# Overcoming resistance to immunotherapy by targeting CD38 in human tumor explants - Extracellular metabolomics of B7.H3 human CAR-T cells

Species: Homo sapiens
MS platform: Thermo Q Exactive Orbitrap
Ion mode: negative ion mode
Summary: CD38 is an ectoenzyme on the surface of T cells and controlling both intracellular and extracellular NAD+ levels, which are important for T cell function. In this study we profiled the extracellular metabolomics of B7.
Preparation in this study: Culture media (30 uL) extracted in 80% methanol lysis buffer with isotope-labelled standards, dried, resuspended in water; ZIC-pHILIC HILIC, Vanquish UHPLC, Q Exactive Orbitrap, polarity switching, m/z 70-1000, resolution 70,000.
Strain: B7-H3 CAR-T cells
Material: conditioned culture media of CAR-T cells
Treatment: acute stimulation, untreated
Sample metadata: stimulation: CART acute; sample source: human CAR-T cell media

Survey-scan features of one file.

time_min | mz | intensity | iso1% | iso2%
8.55 | 96.969 | 1.3e7 | - | -
8.55 | 338.077 | 3.8e6 | - | -
8.55 | 329.072 | 3.0e6 | - | -
8.57 | 279.052 | 2.7e8 | 9 | 2
8.57 | 307.047 | 2.7e8 | 10 | 2
8.57 | 309.063 | 1.1e8 | 10 | 2
8.57 | 337.058 | 7.3e7 | 12 | 3
8.57 | 306.051 | 6.7e7 | - | -
8.57 | 278.056 | 6.6e7 | - | -
8.57 | 336.061 | 1.7e7 | - | -
8.57 | 263.057 | 1.0e7 | 9 | -
8.57 | 327.056 | 5.4e6 | 16 | -
8.59 | 163.024 | 2.5e8 | 6 | 1
8.59 | 335.042 | 1.4e8 | 11 | 2
8.59 | 103.003 | 5.3e7 | 3 | 1
8.59 | 334.046 | 3.1e7 | - | -
8.59 | 98.967 | 7.0e6 | - | -
8.59 | 291.052 | 3.2e6 | - | -
8.61 | 353.089 | 2.0e7 | 14 | -
8.61 | 260.979 | 7.3e6 | - | -
8.61 | 258.981 | 6.5e6 | - | -
8.61 | 352.093 | 5.9e6 | - | -
8.61 | 242.066 | 5.5e6 | 13 | -
8.61 | 343.088 | 3.1e6 | 14 | -
8.63 | 351.073 | 6.3e7 | 12 | 3
8.63 | 323.078 | 5.2e7 | 10 | 2
8.63 | 350.077 | 1.6e7 | - | -
8.63 | 322.082 | 1.3e7 | - | -
8.67 | 98.967 | 8.8e6 | - | -
8.67 | 129.038 | 6.2e6 | - | -
8.69 | 319.006 | 6.2e6 | 15 | 33
8.69 | 283.029 | 3.9e6 | - | -
8.69 | 92.928 | 2.9e6 | - | -
8.72 | 290.087 | 3.2e6 | - | -
8.74 | 115.003 | 1.4e7 | - | -
8.76 | 129.038 | 1.2e7 | - | -
8.76 | 105.019 | 7.0e6 | - | -
8.76 | 71.014 | 3.2e6 | - | -
8.78 | 96.969 | 2.5e7 | - | -
8.78 | 190.035 | 1.0e7 | - | -
8.78 | 144.006 | 5.2e6 | - | -
8.78 | 333.063 | 5.1e6 | 14 | -
8.80 | 145.014 | 6.3e8 | 6 | 1
8.80 | 214.997 | 1.3e7 | 7 | 36
8.80 | 161.009 | 9.4e6 | 7 | -
8.80 | 180.990 | 9.0e6 | 6 | 37
8.80 | 196.985 | 3.5e6 | - | -
8.84 | 128.035 | 2.7e8 | 5 | 1
8.84 | 174.040 | 7.0e6 | - | -
8.84 | 219.050 | 6.1e6 | - | -
8.84 | 142.998 | 3.3e6 | - | -
8.84 | 88.004 | 2.9e6 | - | -
8.86 | 129.019 | 5.6e7 | 7 | -
8.86 | 105.019 | 1.0e7 | - | -
8.86 | 215.046 | 4.4e6 | - | -
8.86 | 99.008 | 3.4e6 | - | -
8.88 | 215.041 | 8.0e6 | - | -
8.90 | 118.051 | 3.7e7 | 5 | -
8.90 | 308.098 | 2.1e7 | - | -
8.90 | 135.029 | 1.9e7 | - | -
8.90 | 117.019 | 1.0e7 | 5 | -
8.90 | 197.022 | 5.9e6 | - | -
8.90 | 164.012 | 4.7e6 | - | -
8.90 | 130.062 | 3.7e6 | - | -
8.92 | 215.032 | 1.6e9 | 7 | 34
8.92 | 154.062 | 1.1e8 | 7 | 1
8.92 | 191.019 | 3.0e7 | 7 | -
8.92 | 379.068 | 1.7e7 | - | -
8.92 | 231.061 | 1.6e7 | 7 | -
8.92 | 163.073 | 9.0e6 | - | -
8.92 | 292.072 | 5.0e6 | - | -
8.92 | 242.079 | 4.7e6 | - | -
8.92 | 378.072 | 4.5e6 | - | -
8.92 | 166.027 | 4.3e6 | - | -
8.92 | 217.018 | 3.5e6 | - | -
8.92 | 323.061 | 3.3e6 | - | -
8.93 | 294.082 | 7.1e6 | 11 | -
8.93 | 226.996 | 6.6e6 | - | -
8.95 | 96.969 | 2.9e7 | 2 | 39
8.95 | 130.051 | 1.8e7 | - | -
8.95 | 87.008 | 8.4e6 | 5 | -
8.99 | 89.024 | 5.4e7 | - | -
9.01 | 352.093 | 5.5e7 | - | -
9.01 | 130.051 | 2.7e7 | 6 | -
9.01 | 195.050 | 1.4e7 | 8 | -
9.01 | 88.040 | 1.2e7 | - | -
9.01 | 71.014 | 1.1e7 | - | -
9.01 | 365.052 | 5.8e6 | - | -
9.01 | 337.058 | 3.7e6 | - | -
9.03 | 165.040 | 7.2e8 | 6 | 1
9.03 | 130.050 | 3.1e7 | 6 | -
9.03 | 119.035 | 1.4e7 | - | -
9.03 | 353.053 | 3.1e6 | - | -
9.05 | 339.073 | 2.0e8 | 11 | 3
9.05 | 89.024 | 8.9e7 | - | -
9.05 | 338.077 | 5.2e7 | - | -
9.05 | 227.114 | 4.2e6 | 9 | -
9.05 | 369.084 | 4.0e6 | - | -
9.07 | 353.089 | 2.1e8 | 12 | 3
9.07 | 94.980 | 1.8e7 | - | -
9.07 | 533.151 | 8.6e6 | 21 | -
9.07 | 311.037 | 4.3e6 | - | -
9.07 | 307.114 | 3.0e6 | 18 | -
9.09 | 75.008 | 3.8e6 | - | -
9.09 | 541.137 | 3.2e6 | 31 | -
9.11 | 89.024 | 9.6e7 | 3 | 1
9.11 | 179.056 | 7.8e7 | 7 | -
9.11 | 269.087 | 6.5e6 | 16 | -
9.11 | 331.047 | 3.2e6 | - | -
9.13 | 113.024 | 6.2e7 | 5 | 1
9.13 | 101.024 | 4.1e7 | 5 | -
9.13 | 71.014 | 2.9e7 | 4 | -
9.13 | 143.035 | 2.0e7 | 7 | -
9.13 | 119.035 | 1.9e7 | 4 | -
9.13 | 359.119 | 1.6e7 | 14 | 3
9.13 | 85.029 | 9.1e6 | 4 | -
9.13 | 95.014 | 3.7e6 | - | -
9.14 | 295.042 | 2.3e7 | 9 | 8
9.14 | 149.045 | 5.0e6 | 8 | 10
9.14 | 130.087 | 3.9e6 | - | -
9.16 | 161.045 | 6.2e7 | 7 | 1
9.16 | 131.035 | 1.4e7 | 5 | -
9.16 | 125.024 | 5.8e6 | 8 | -
9.16 | 83.014 | 3.1e6 | - | -
9.18 | 547.167 | 5.9e6 | 24 | 7
9.20 | 367.105 | 7.5e7 | 13 | 3
9.20 | 555.154 | 4.2e6 | 25 | 6
9.22 | 94.980 | 2.2e7 | - | -
9.22 | 366.108 | 2.0e7 | - | -
9.22 | 203.020 | 3.1e6 | - | -
9.26 | 325.125 | 3.7e7 | 12 | 2
9.28 | 321.063 | 5.1e6 | 11 | -
9.28 | 124.007 | 4.6e6 | - | -
9.30 | 145.061 | 7.3e8 | 6 | 1
9.30 | 114.056 | 3.4e6 | 7 | -
9.32 | 127.051 | 4.9e7 | 5 | -
9.32 | 379.068 | 1.5e7 | 14 | 3
9.32 | 313.112 | 1.4e7 | 11 | 2
9.32 | 383.100 | 1.1e7 | 14 | 3
9.32 | 146.059 | 5.3e6 | - | -
9.32 | 130.051 | 4.4e6 | - | -
9.32 | 378.072 | 3.6e6 | - | -
9.32 | 82.030 | 3.0e6 | - | -
9.34 | 195.050 | 2.5e7 | 7 | 2
9.34 | 145.067 | 5.0e6 | - | -
9.34 | 145.055 | 4.1e6 | - | -
9.34 | 145.066 | 4.0e6 | - | -
9.37 | 124.007 | 1.8e7 | 2 | 5
9.37 | 363.073 | 1.0e7 | 13 | -
9.37 | 114.019 | 3.6e6 | - | -
9.37 | 362.077 | 2.9e6 | - | -
9.39 | 142.998 | 2.9e6 | - | -
9.41 | 349.058 | 3.5e6 | 15 | -
9.41 | 266.087 | 3.1e6 | 16 | -
9.43 | 375.037 | 1.1e7 | 14 | 3
9.45 | 131.046 | 1.0e8 | 4 | 1
9.45 | 359.042 | 6.1e7 | 13 | 3
9.45 | 113.035 | 2.0e7 | 4 | -
9.45 | 358.046 | 1.4e7 | - | -
9.45 | 115.003 | 1.1e7 | 5 | -
9.45 | 114.019 | 9.1e6 | 4 | -
9.45 | 347.042 | 3.9e6 | 13 | -
9.45 | 374.041 | 2.9e6 | - | -
9.47 | 175.024 | 4.5e8 | 7 | 1
9.47 | 317.031 | 1.0e7 | 11 | 2
9.47 | 174.017 | 8.6e6 | - | -
9.47 | 278.998 | 3.4e6 | - | -
9.49 | 351.056 | 1.1e7 | 15 | 3
9.51 | 421.096 | 4.1e6 | 17 | -
9.55 | 89.024 | 2.1e7 | - | -
9.55 | 261.072 | 4.8e6 | 11 | -
9.55 | 362.036 | 3.6e6 | - | -
9.57 | 186.004 | 9.1e6 | 7 | -
9.58 | 115.003 | 5.3e6 | - | -
9.60 | 225.099 | 5.6e6 | 10 | -
9.66 | 367.051 | 1.5e7 | 14 | 3
9.68 | 74.025 | 1.1e7 | - | -
9.70 | 104.035 | 3.6e7 | - | -
9.70 | 273.024 | 6.2e6 | 13 | -
9.72 | 243.014 | 6.5e6 | 10 | -
9.74 | 129.019 | 2.1e7 | 5 | 1
9.76 | 74.025 | 1.4e7 | 2 | -
9.76 | 87.008 | 7.3e6 | 4 | -
9.82 | 196.072 | 5.4e6 | 8 | -
9.85 | 94.980 | 2.3e7 | - | -
9.87 | 146.045 | 2.7e8 | 6 | 1
9.87 | 128.035 | 4.1e7 | 5 | 1
9.87 | 102.056 | 1.3e7 | 6 | -
9.87 | 152.059 | 8.9e6 | - | -
9.87 | 315.080 | 6.9e6 | 11 | 3
9.87 | 168.027 | 5.5e6 | 8 | -
9.87 | 174.040 | 5.3e6 | 8 | -
9.89 | 174.088 | 4.8e6 | 8 | -
9.91 | 131.082 | 5.5e6 | 6 | -
9.91 | 267.011 | 4.2e6 | 7 | 9
10.03 | 287.049 | 5.1e6 | 10 | 4
10.05 | 132.030 | 1.5e8 | 4 | 1
10.05 | 137.040 | 7.8e6 | - | -
10.05 | 75.009 | 6.1e6 | - | -
10.05 | 88.040 | 4.2e6 | 3 | -
10.05 | 115.003 | 4.1e6 | 5 | -
10.05 | 154.012 | 3.4e6 | 5 | -
10.06 | 133.033 | 6.2e6 | - | -
10.12 | 364.069 | 6.2e6 | 14 | 3
10.12 | 435.077 | 5.5e6 | 16 | 4
10.12 | 133.033 | 4.4e6 | - | -
10.14 | 94.980 | 2.3e7 | - | -
10.14 | 337.105 | 9.9e6 | 11 | 2
10.18 | 277.056 | 8.8e6 | 11 | 2
10.20 | 166.014 | 3.0e6 | 8 | -
10.24 | 164.056 | 6.3e7 | 6 | 1
10.24 | 89.024 | 1.2e7 | - | -
10.28 | 129.019 | 1.8e7 | - | -
10.28 | 274.104 | 5.2e6 | 11 | -
10.30 | 113.024 | 2.9e6 | - | -
10.32 | 117.019 | 3.9e7 | 4 | 1
10.37 | 260.023 | 4.3e6 | 11 | -
10.39 | 94.980 | 2.4e7 | - | -
10.39 | 87.008 | 1.5e7 | - | -
10.39 | 113.024 | 2.9e6 | - | -
10.41 | 361.017 | 3.8e6 | 13 | 4
10.45 | 390.036 | 1.0e7 | - | -
10.45 | 99.008 | 5.5e6 | - | -
10.47 | 409.042 | 5.8e7 | 14 | 3
10.47 | 391.032 | 4.3e7 | 14 | 3
10.47 | 427.053 | 2.1e7 | 13 | 4
10.47 | 408.046 | 1.4e7 | - | -
10.47 | 455.084 | 1.0e7 | 16 | 4
10.47 | 426.056 | 5.0e6 | - | -
10.49 | 419.067 | 8.1e6 | 14 | 5
10.51 | 191.019 | 1.1e8 | 7 | -
10.51 | 209.030 | 2.7e7 | 7 | 2
10.51 | 87.008 | 2.3e7 | 3 | -
10.51 | 401.057 | 1.9e7 | 14 | 4
10.51 | 383.046 | 1.8e7 | 15 | -
10.51 | 165.040 | 6.6e6 | 7 | -
10.51 | 85.029 | 5.2e6 | 4 | -
10.53 | 147.030 | 7.6e7 | 5 | 1
10.53 | 129.019 | 6.4e7 | 5 | 1
10.53 | 128.035 | 7.3e6 | - | -
10.55 | 111.008 | 1.1e7 | 6 | -
10.58 | 260.998 | 4.0e6 | 6 | 11
10.60 | 239.016 | 1.3e8 | 6 | 9
10.60 | 120.012 | 9.4e6 | 3 | 5
10.60 | 163.024 | 4.4e6 | 6 | -
10.60 | 247.030 | 3.1e6 | - | -
10.62 | 96.969 | 4.5e7 | - | -
10.62 | 425.037 | 5.0e6 | 13 | -
10.62 | 207.014 | 4.2e6 | 9 | -
10.64 | 407.027 | 9.8e6 | 13 | -
10.66 | 78.959 | 3.4e7 | - | -
10.66 | 336.993 | 7.6e6 | 6 | 9
10.68 | 96.969 | 2.9e8 | - | -
10.68 | 288.996 | 1.1e7 | 8 | 3
10.68 | 307.006 | 4.8e6 | 11 | -
10.74 | 96.969 | 4.3e8 | 0 | 1
10.74 | 194.946 | 3.4e8 | 0 | 2
10.74 | 176.935 | 2.5e8 | 0 | 1
10.74 | 292.923 | 6.3e7 | 0 | 2
10.74 | 78.959 | 5.0e7 | - | -
10.74 | 414.845 | 1.9e7 | 5 | 3
10.74 | 158.925 | 1.7e7 | - | -
10.74 | 174.946 | 1.3e7 | - | -
10.74 | 334.879 | 1.0e7 | 6 | 3
10.74 | 314.905 | 8.0e6 | - | -
10.74 | 390.900 | 7.6e6 | - | -
10.74 | 216.928 | 7.3e6 | - | -
10.74 | 236.902 | 6.5e6 | - | -
10.74 | 488.876 | 3.3e6 | - | -
10.76 | 512.821 | 1.5e7 | 6 | 5
10.76 | 254.912 | 1.3e7 | - | -
10.76 | 245.125 | 8.7e6 | 10 | -
10.76 | 105.019 | 6.8e6 | - | -
10.76 | 412.881 | 6.1e6 | - | -
10.76 | 343.102 | 4.9e6 | 15 | -
10.76 | 398.885 | 4.0e6 | - | -
10.76 | 610.801 | 2.9e6 | - | -
10.80 | 96.969 | 3.6e8 | - | -
10.82 | 128.035 | 2.2e7 | 6 | -
10.85 | 115.003 | 9.1e6 | - | -
10.89 | 133.014 | 7.5e7 | 5 | 1
10.89 | 319.011 | 3.9e6 | 10 | -
10.89 | 275.021 | 3.8e6 | - | -
10.89 | 277.032 | 3.3e6 | - | -
10.89 | 377.016 | 3.1e6 | 11 | -
10.91 | 179.056 | 1.3e8 | 7 | 1
10.91 | 177.004 | 3.7e6 | 8 | -
10.93 | 105.019 | 1.6e7 | 4 | 1
10.93 | 135.029 | 3.5e6 | - | -
10.95 | 115.003 | 8.2e6 | 5 | -
10.95 | 365.053 | 5.6e6 | 12 | -
11.07 | 136.033 | 4.0e6 | - | -
11.08 | 335.157 | 5.0e7 | 13 | 2
11.08 | 245.125 | 9.2e6 | 11 | -
11.08 | 433.133 | 6.9e6 | 13 | 4
11.10 | 89.024 | 9.1e6 | - | -
11.10 | 173.104 | 7.1e6 | 7 | -
11.10 | 407.027 | 3.4e6 | 17 | -
11.12 | 393.011 | 4.3e6 | 13 | 4
11.14 | 272.040 | 3.0e6 | 12 | -
11.20 | 135.030 | 2.3e8 | 5 | 1
11.20 | 207.014 | 5.5e7 | 7 | 2
11.20 | 422.025 | 5.4e7 | - | -
11.20 | 415.036 | 3.1e6 | 15 | 4
11.22 | 423.022 | 2.3e8 | 14 | 4
11.30 | 89.024 | 8.8e6 | - | -
11.39 | 136.033 | 5.9e6 | - | -
11.45 | 184.985 | 3.2e6 | 3 | -
11.49 | 205.035 | 3.1e6 | 8 | -
11.51 | 89.024 | 7.4e6 | - | -
11.57 | 440.132 | 3.5e6 | 19 | 3
11.57 | 368.059 | 3.1e6 | 10 | 7
11.65 | 118.998 | 8.3e6 | 3 | 1
11.78 | 96.969 | 5.0e6 | - | -
11.80 | 89.024 | 6.1e6 | - | -
11.80 | 307.151 | 3.3e6 | 13 | 2
11.84 | 199.969 | 6.8e6 | 4 | 8
11.84 | 313.003 | 6.0e6 | 6 | 3
11.86 | 165.040 | 8.0e6 | 6 | -
11.86 | 209.030 | 4.8e6 | 6 | 2
11.86 | 88.988 | 3.1e6 | - | -
12.00 | 88.988 | 1.0e8 | 2 | 1
12.00 | 94.980 | 1.6e7 | - | -
12.00 | 288.949 | 1.2e7 | - | -
12.00 | 220.939 | 6.8e6 | 3 | 4
12.00 | 287.953 | 3.0e6 | - | -
12.02 | 88.988 | 9.7e7 | 2 | 1
12.02 | 210.972 | 9.2e6 | - | -
12.02 | 270.938 | 3.5e6 | - | -
12.08 | 96.960 | 1.2e7 | - | -
12.08 | 96.969 | 3.2e6 | - | -
12.18 | 216.909 | 9.9e6 | - | -
12.18 | 174.937 | 4.1e6 | - | -
12.20 | 96.960 | 1.4e8 | 0 | 7
12.20 | 194.927 | 7.5e7 | 0 | 9
12.24 | 118.942 | 3.0e6 | - | -
12.26 | 129.019 | 7.4e6 | 6 | 1
12.28 | 191.019 | 1.6e8 | 7 | 1
12.28 | 173.009 | 1.2e7 | 6 | 1
12.28 | 111.008 | 1.2e7 | 6 | -
12.28 | 128.035 | 6.2e6 | 5 | 2
12.30 | 94.980 | 1.6e7 | - | -
12.30 | 294.993 | 7.2e6 | 6 | 3
12.39 | 94.980 | 1.7e7 | 0 | -
12.43 | 216.981 | 7.1e6 | - | -
12.51 | 131.082 | 2.1e7 | 6 | -
12.51 | 94.980 | 1.7e7 | - | -
12.61 | 94.980 | 1.8e7 | - | -
12.65 | 89.024 | 4.9e6 | - | -
12.90 | 94.980 | 1.7e7 | - | -
13.14 | 116.983 | 2.2e7 | 3 | 1
13.34 | 89.024 | 4.6e6 | - | -
13.42 | 189.004 | 6.7e6 | 7 | -
13.42 | 128.035 | 3.3e6 | - | -
13.49 | 319.063 | 3.4e6 | - | -
13.53 | 145.098 | 7.4e7 | 0 | -
13.53 | 128.035 | 3.2e6 | - | -
13.55 | 146.101 | 4.9e6 | 3 | -
13.57 | 153.112 | 2.9e6 | - | -
13.82 | 94.980 | 1.8e7 | - | -
13.86 | 94.980 | 1.8e7 | - | -
13.92 | 156.077 | 5.1e6 | - | -
14.00 | 89.024 | 3.9e6 | - | -
14.00 | 101.024 | 3.8e6 | - | -
14.00 | 128.035 | 3.4e6 | - | -
14.02 | 131.082 | 6.6e7 | 5 | -
14.02 | 195.086 | 3.6e6 | 8 | -
14.04 | 173.104 | 3.2e8 | 7 | -
14.04 | 347.215 | 1.5e7 | 12 | -
14.04 | 156.077 | 7.5e6 | 7 | -
14.05 | 94.980 | 1.9e7 | - | -
14.05 | 695.441 | 7.6e6 | 32 | 6
14.05 | 174.101 | 4.6e6 | 6 | -
14.07 | 521.326 | 1.7e7 | 23 | -
14.09 | 183.112 | 3.0e6 | - | -
14.19 | 369.197 | 5.7e6 | - | -
14.21 | 89.024 | 3.9e6 | - | -
14.32 | 172.958 | 9.4e6 | - | -
14.50 | 94.980 | 1.7e7 | - | -
14.71 | 194.905 | 1.6e7 | - | -
14.71 | 272.883 | 6.0e6 | - | -
14.79 | 191.019 | 3.0e6 | - | -
14.95 | 94.980 | 1.6e7 | - | -
15.03 | 112.937 | 7.1e6 | - | -
15.46 | 94.980 | 1.4e7 | - | -
15.48 | 254.981 | 3.0e6 | 7 | 5
15.64 | 94.980 | 1.4e7 | - | -
15.92 | 94.980 | 1.3e7 | - | -
16.33 | 94.980 | 1.4e7 | - | -
16.47 | 94.980 | 1.5e7 | 0 | 3
16.73 | 94.980 | 1.4e7 | - | -
17.15 | 94.980 | 1.2e7 | - | -
17.29 | 100.985 | 4.5e6 | - | -
17.38 | 140.978 | 6.7e6 | - | -
17.46 | 80.011 | 7.7e6 | - | -
17.57 | 144.975 | 1.7e7 | - | -
17.63 | 686.778 | 3.6e6 | - | -
17.65 | 718.762 | 4.4e7 | - | -
17.65 | 206.949 | 2.5e7 | - | -
17.65 | 401.870 | 1.4e7 | 36 | -
